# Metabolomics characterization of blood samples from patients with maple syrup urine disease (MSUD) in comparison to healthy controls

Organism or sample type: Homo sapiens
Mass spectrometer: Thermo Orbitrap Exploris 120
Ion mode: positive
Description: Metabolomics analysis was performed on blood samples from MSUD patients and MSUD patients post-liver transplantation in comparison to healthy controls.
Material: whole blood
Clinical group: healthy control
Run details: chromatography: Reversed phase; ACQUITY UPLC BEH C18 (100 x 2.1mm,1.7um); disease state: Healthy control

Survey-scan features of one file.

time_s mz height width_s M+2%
100 518.2169 2.3e6 2 -
100 469.1235 2.1e6 2 -
100 436.2111 1.6e6 2 -
100 247.1441 1.4e7 2 -
100 204.1053 4.8e6 2 5
100 361.1394 4.4e6 2 5
100 293.0979 3.3e6 4 -
100 286.2013 2.8e6 2 -
100 188.0706 1.9e6 2 -
100 236.1677 1.6e6 2 -
101 212.0917 2.3e6 3 -
101 299.1489 4.4e6 3 -
101 288.2169 3.9e6 2 -
101 202.0777 1.8e6 36 -
101 165.0758 2.6e6 3 -
101 321.1308 2.4e6 3 -
103 275.0389 3.9e6 3 64
103 306.0811 2.7e6 3 62
104 316.2482 6.9e6 3 -
105 440.3371 1.6e6 3 -
105 403.2326 1.5e6 15 -
106 315.1340 3.8e6 4 -
107 616.1770 1.6e6 3 8
108 110.0202 9.4e6 5 -
109 110.0202 1.4e7 2 -
109 166.0863 1.9e6 4 -
110 98.5122 9.5e6 5 -
110 424.3423 4.4e6 3 -
110 427.2667 1.5e6 7 -
110 89.5069 4.1e6 3 -
111 110.0203 1.9e7 2 -
111 426.3579 1.3e7 3 -
111 228.1958 3.3e6 4 -
112 400.3421 7.9e6 3 -
112 113.9639 2.2e6 20 -
112 110.0202 2.1e7 2 -
112 427.3612 3.5e6 3 -
113 98.5122 1.3e7 1 -
113 89.5069 5.4e6 3 -
113 163.1118 2.5e6 4 -
